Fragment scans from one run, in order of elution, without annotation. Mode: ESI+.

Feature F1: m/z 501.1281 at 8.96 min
strong (>30%): 177.055
medium (5-30%): 163.039 178.059 145.027
weak (<5%): 149.060 118.035 501.135 117.030 164.045 121.105

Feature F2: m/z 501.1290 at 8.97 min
strong (>30%): 177.055
medium (5-30%): 163.040 178.058 145.028
weak (<5%): 164.044 117.035 179.056 146.032 219.195

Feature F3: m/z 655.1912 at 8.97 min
strong (>30%): 177.055
medium (5-30%): 163.039 178.058
weak (<5%): 145.029 339.113 501.138 181.053 325.092 164.043 303.086 195.064 502.152 137.056

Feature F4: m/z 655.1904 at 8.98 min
strong (>30%): 177.055
medium (5-30%): 163.039 178.059 501.135
weak (<5%): 339.104 145.029 181.049 164.040 303.095 179.058 195.068 321.090

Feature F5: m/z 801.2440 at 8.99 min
strong (>30%): 177.055 163.039
medium (5-30%): 178.057 323.114 461.144 501.139 647.195
weak (<5%): 339.109 303.085 309.099 181.052 164.046 462.142 305.102 325.094 179.067 502.138 145.029 307.087 648.201 137.060 195.065 324.120 321.098 291.086

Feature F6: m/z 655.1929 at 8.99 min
strong (>30%): 177.055
medium (5-30%): 163.040 178.058
weak (<5%): 501.134 339.108 145.027 164.042 181.050 321.096 195.065 502.145 179.058 325.090 331.127 137.061 340.108

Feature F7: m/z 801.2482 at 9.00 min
strong (>30%): 177.055 163.039
medium (5-30%): 461.146 323.116 501.141 178.061 647.194 309.097
weak (<5%): 502.140 307.081 303.084 485.153 648.208 339.105 462.146 181.054 164.044 305.102 324.112 145.028 501.232 325.097 195.068 304.080 263.088 308.085 137.064 163.112 135.049 443.129 291.081 245.076 321.096 147.065 179.057 637.212

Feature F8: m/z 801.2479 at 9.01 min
strong (>30%): 177.055 163.040
medium (5-30%): 178.058 461.142 501.145 323.116 647.195
weak (<5%): 164.043 303.085 309.098 339.114 502.147 145.027 181.053 195.066 462.148 325.085 305.109 307.085 137.063 648.213 255.086 245.078 165.052 179.063 304.097 321.080 146.040 475.168 324.124

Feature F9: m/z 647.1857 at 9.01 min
strong (>30%): 177.055 163.038
medium (5-30%): 178.060 145.031
weak (<5%): 164.047 179.071 85.028 307.074 323.103 344.102 298.093 492.190 149.103 305.088 181.050

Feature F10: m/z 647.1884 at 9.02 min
strong (>30%): 177.055 163.039
medium (5-30%): 178.063 164.041 145.026
weak (<5%): 162.986

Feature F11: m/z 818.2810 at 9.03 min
strong (>30%): 177.055
medium (5-30%): 501.147 163.039 178.057 303.087 323.114 307.102 339.109 181.046 305.093
weak (<5%): 309.097 304.077 147.066 647.198 502.147

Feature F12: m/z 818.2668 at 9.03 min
strong (>30%): 177.054
medium (5-30%): 501.127 163.039 303.095 502.132 647.223 339.101 178.059 304.088 502.195 325.084
weak (<5%): 323.114 475.152 331.110 323.160 195.062 655.205 249.135

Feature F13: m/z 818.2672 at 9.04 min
strong (>30%): 177.054
medium (5-30%): 501.144 163.039 303.088 178.058
weak (<5%): 502.149 385.408 325.097 331.063 647.187 339.113 461.155 149.136

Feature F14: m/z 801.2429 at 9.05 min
strong (>30%): 177.055 163.040
medium (5-30%): 178.057 461.149 501.138 323.114 303.088
weak (<5%): 647.177 502.143 325.095 164.042 321.096 307.079 129.056 179.062 339.107 309.099 137.062 502.214 287.104 305.102 462.141 195.060 245.076 149.056 648.216 331.114 648.287 503.140 111.044 485.142 181.052 340.156 291.103 117.032 324.120

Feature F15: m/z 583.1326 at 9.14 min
strong (>30%): 317.067 105.032 249.078
medium (5-30%): 318.075 127.039 267.084 123.047 106.038 77.047 109.033 250.098 177.049 69.039 91.049 97.029 267.135 145.048
weak (<5%): 78.041 319.127

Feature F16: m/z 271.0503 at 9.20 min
strong (>30%): 201.165 161.135 145.099 219.175 147.122 133.101 149.128 119.048 153.020 145.044 119.082 175.121 123.076 173.126

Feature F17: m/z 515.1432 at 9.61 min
strong (>30%): 177.054
medium (5-30%): 178.059 145.027 146.038
weak (<5%): 311.137 195.054 207.054 89.047

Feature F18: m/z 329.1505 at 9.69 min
strong (>30%): 149.095 121.101
medium (5-30%): 93.071 167.103 81.067 111.045 150.102 109.030 85.032 237.083 69.034 93.033 316.060 81.034 97.027 293.125 109.099 145.025 67.054 129.072
weak (<5%): 79.057 94.073 95.089 293.178 86.026

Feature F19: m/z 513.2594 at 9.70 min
strong (>30%): 149.097 167.107 311.149 329.160
medium (5-30%): 81.069 293.142 150.098 121.102 330.167 168.111 145.050 312.152 85.031 139.111 177.054
weak (<5%): 111.042 93.070 127.042 169.110 294.134 331.167 311.256 81.113 97.026 67.061 100.900 101.065 125.062 151.100 368.008

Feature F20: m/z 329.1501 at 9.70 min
strong (>30%): 149.096
medium (5-30%): 121.102 93.071 81.069 111.048 85.028 81.032 167.113 91.055 109.029 97.033 150.099 293.143 93.031 79.052 112.044
weak (<5%): 94.071 106.077 69.033 127.039 71.051 122.097 139.118 67.054 294.140 107.083 110.033 311.167 107.049 151.112 65.057 99.040

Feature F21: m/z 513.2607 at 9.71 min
strong (>30%): 149.096 167.107 329.159 311.148
medium (5-30%): 81.069 293.139 312.149 150.100 168.110 111.044 330.164 121.101
weak (<5%): 127.041 145.052 294.137 139.114 311.248 125.058 85.031 93.069 97.027 109.029 82.073 123.120 98.040 275.132 304.370 331.162 59.050 165.096 177.055 93.028 275.181 121.147 316.359 151.105

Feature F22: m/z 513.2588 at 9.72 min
strong (>30%): 149.096 167.107 311.149 329.162
medium (5-30%): 293.138 81.070 312.150 150.103 168.111 121.101 330.160
weak (<5%): 111.043 127.038 145.050 139.112 177.059 93.072 275.122 99.045 237.085 81.042 125.059 331.155 85.032 91.052 95.088 247.108 97.024 79.053 123.048 293.204 329.294 97.054 140.125 294.155 107.050

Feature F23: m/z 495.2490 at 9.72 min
strong (>30%): 149.098
medium (5-30%): 311.153 150.098 167.109 312.149 293.138 111.042 312.237
weak (<5%): 293.185 85.035 233.113 311.342 82.074

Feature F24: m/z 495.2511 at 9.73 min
strong (>30%): 149.097 311.146 167.107
medium (5-30%): 150.101 293.133 93.071 312.153 168.109 294.137 127.037 125.073 109.037 121.103 177.080 85.033

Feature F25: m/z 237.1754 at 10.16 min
strong (>30%): 219.174 204.152 111.081 189.127
medium (5-30%): 147.116 163.111 97.067 220.180 205.155 121.101 109.100 135.081 105.070 161.096 145.098 93.071 123.117 159.116 119.086 81.068 107.085 177.131 190.127
weak (<5%): 164.117 79.054 176.118 95.083 135.118 124.114 137.097 148.122 112.086 83.050 125.093 160.132 106.106

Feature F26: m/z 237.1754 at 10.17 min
strong (>30%): 219.174 204.151 111.081 189.127
medium (5-30%): 97.064 163.112 205.155 220.179 147.117 105.071 135.082 109.102 121.100 107.086 119.086
weak (<5%): 95.087 159.116 135.116 161.095 176.116 190.130 164.115 137.094 81.069 145.101 93.068 221.180 91.053 161.128 79.055 149.092 177.128 148.124 146.100 133.104 136.120

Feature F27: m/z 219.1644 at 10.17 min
strong (>30%): 189.127 204.151 111.080 147.117
medium (5-30%): 97.064 109.101 163.114 161.094 205.156 190.130 135.080 164.122 105.069 119.088 69.070 81.070 79.050 161.139 93.069 121.099 178.157 160.120 145.105 176.115 133.112 121.063 136.082 159.115 123.118 67.052
weak (<5%): 173.971 177.127 151.112 162.096 206.160 137.088

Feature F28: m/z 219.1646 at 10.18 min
strong (>30%): 204.149 189.127 111.081
medium (5-30%): 97.064 109.103 105.072 205.154 135.079 147.119 190.133 163.113 121.101 161.098 123.114 67.053 145.105 176.121 119.085 131.086 107.086 81.071 135.118 112.085 177.151 137.094 164.115 93.069 161.133
weak (<5%): 91.053 177.129 159.124 191.137 95.087 203.166 93.096 121.061

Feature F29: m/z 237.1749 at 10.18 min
strong (>30%): 219.174 204.151 111.080 189.128
medium (5-30%): 97.065 163.111 220.178 109.101 205.154 147.117 135.082 121.100 159.115 93.069 107.084
weak (<5%): 112.082 105.072 145.101 81.069 123.116 176.123 190.131 135.117 164.118 137.099 67.054 119.085 123.077 177.125 83.085 69.069 121.068 161.104 149.094 95.085 201.170

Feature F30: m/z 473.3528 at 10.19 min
strong (>30%): 219.175 237.182
medium (5-30%): 220.173 238.193 239.189

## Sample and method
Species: Eremophila youngii
Acquired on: micrOTOF-Q II
Sample: setting: eremean; phylogenetic clade: h3; material: leaf extract
Project: Plant tribe Myoporeae: 291 species and subspecies
Accession: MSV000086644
